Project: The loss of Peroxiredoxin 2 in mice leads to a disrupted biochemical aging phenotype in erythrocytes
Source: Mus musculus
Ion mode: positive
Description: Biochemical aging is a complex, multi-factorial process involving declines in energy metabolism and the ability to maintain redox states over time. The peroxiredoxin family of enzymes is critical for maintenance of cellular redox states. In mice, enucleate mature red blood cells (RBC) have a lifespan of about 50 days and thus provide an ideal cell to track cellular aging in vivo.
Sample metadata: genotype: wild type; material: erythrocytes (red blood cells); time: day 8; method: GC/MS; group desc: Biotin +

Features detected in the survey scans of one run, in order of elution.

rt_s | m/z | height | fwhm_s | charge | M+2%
218 | 120.1 | 2.2e5 | 2 | - | -
218 | 88.9 | 7.6e4 | 2 | - | -
218 | 221.2 | 8.6e4 | 3 | - | -
218 | 194.2 | 8.1e4 | 1 | - | -
218 | 51.1 | 7.7e4 | 1 | - | -
218 | 119.8 | 1.7e5 | 3 | - | -
219 | 191.4 | 1.5e5 | 3 | - | -
219 | 96.2 | 8.7e4 | 3 | - | -
219 | 145.2 | 1.3e5 | 4 | - | -
219 | 79.1 | 7.5e4 | 1 | - | -
219 | 68.2 | 6.5e4 | 4 | - | -
220 | 70.1 | 2.7e5 | 2 | - | -
220 | 54.2 | 1.6e5 | 1 | - | -
220 | 105.1 | 1.3e5 | 1 | - | -
220 | 104.3 | 7.1e4 | 2 | - | -
220 | 71.0 | 2.8e5 | 2 | - | -
220 | 84.2 | 7.4e4 | 5 | - | -
220 | 53.0 | 6.5e4 | 3 | - | -
220 | 146.2 | 1.1e5 | 5 | - | -
220 | 115.0 | 1.0e5 | 1 | - | -
220 | 205.7 | 6.6e4 | 1 | - | -
220 | 100.1 | 2.6e5 | 2 | - | -
220 | 102.1 | 2.3e5 | 1 | - | -
220 | 57.1 | 2.2e5 | 2 | - | -
220 | 173.3 | 1.5e5 | 1 | - | -
220 | 156.2 | 1.2e5 | 1 | - | -
220 | 127.7 | 1.2e5 | 1 | - | -
220 | 187.4 | 1.1e5 | 3 | - | -
220 | 172.3 | 1.0e5 | 2 | - | -
220 | 98.1 | 6.5e4 | 1 | - | -
221 | 128.5 | 1.8e5 | 1 | - | -
221 | 114.1 | 7.0e4 | 2 | - | -
221 | 79.1 | 6.0e4 | 4 | - | -
221 | 99.7 | 9.3e4 | 5 | - | -
222 | 265.0 | 2.5e5 | 1 | - | -
222 | 120.1 | 2.5e5 | 2 | 1 | -
222 | 193.1 | 2.1e5 | 1 | - | -
222 | 279.2 | 6.6e4 | 2 | - | -
222 | 252.2 | 6.5e4 | 2 | 1 | -
222 | 125.1 | 6.2e4 | 2 | - | -
222 | 249.1 | 2.3e5 | 1 | 1 | 20
222 | 279.8 | 1.7e5 | 1 | - | -
222 | 105.0 | 1.4e5 | 1 | 1 | 17
222 | 267.1 | 1.3e5 | 1 | - | -
222 | 266.2 | 1.2e5 | 1 | - | -
222 | 103.1 | 9.4e4 | 5 | - | -
222 | 104.1 | 8.6e4 | 1 | - | -
222 | 194.1 | 7.2e4 | 2 | - | -
223 | 146.0 | 7.9e4 | 2 | - | -
223 | 95.0 | 1.1e5 | 1 | - | -
223 | 176.3 | 9.5e4 | 2 | - | -
223 | 83.2 | 8.0e4 | 2 | - | -
223 | 203.4 | 5.9e4 | 1 | - | -
223 | 262.2 | 2.3e5 | 1 | - | -
223 | 206.2 | 1.7e5 | 2 | - | -
223 | 174.1 | 1.6e5 | 1 | - | -
223 | 190.1 | 1.6e5 | 2 | - | -
223 | 119.1 | 1.2e5 | 2 | - | -
223 | 218.8 | 1.2e5 | 1 | - | -
223 | 115.0 | 9.7e4 | 2 | - | -
223 | 117.0 | 9.3e4 | 1 | - | -
223 | 177.1 | 6.7e4 | 2 | - | -
223 | 174.7 | 6.9e4 | 2 | - | -
224 | 67.0 | 7.2e4 | 1 | - | -
225 | 149.1 | 1.3e5 | 7 | - | -
225 | 187.5 | 1.5e5 | 2 | - | -
225 | 146.4 | 1.1e5 | 2 | - | -
225 | 117.3 | 6.4e4 | 2 | - | -
226 | 145.4 | 6.9e4 | 3 | - | -
226 | 280.3 | 7.3e4 | 2 | - | -
226 | 265.0 | 6.8e4 | 3 | - | -
226 | 170.4 | 7.3e4 | 2 | - | -
227 | 105.1 | 1.7e5 | 2 | - | -
227 | 63.1 | 6.1e4 | 5 | - | -
227 | 190.1 | 6.6e4 | 2 | - | -
227 | 206.3 | 1.7e5 | 1 | - | -
227 | 170.1 | 8.8e4 | 10 | - | -
228 | 282.2 | 1.3e5 | 4 | - | -
228 | 187.4 | 1.3e5 | 4 | - | -
228 | 145.8 | 9.5e4 | 1 | - | -
228 | 283.2 | 9.1e4 | 2 | - | -
228 | 68.3 | 6.5e4 | 1 | - | -
229 | 279.9 | 5.9e4 | 1 | - | -
229 | 101.1 | 5.9e4 | 2 | - | -
229 | 280.6 | 1.1e5 | 2 | - | -
229 | 65.9 | 1.0e5 | 1 | - | -
229 | 148.7 | 6.7e4 | 2 | - | -
230 | 158.1 | 1.0e5 | 1 | - | -
230 | 205.9 | 6.6e4 | 2 | - | -
230 | 66.7 | 6.5e4 | 1 | - | -
230 | 103.1 | 6.2e4 | 2 | - | -
230 | 145.1 | 6.0e4 | 3 | - | -
230 | 249.3 | 5.9e4 | 1 | - | -
230 | 206.5 | 1.8e5 | 2 | - | -
230 | 52.0 | 6.0e4 | 2 | - | -
231 | 132.8 | 1.4e5 | 3 | - | -
231 | 149.1 | 1.2e5 | 1 | - | -
232 | 142.2 | 1.8e5 | 1 | - | -
232 | 156.2 | 6.0e4 | 1 | - | -
232 | 54.1 | 7.1e4 | 2 | - | -
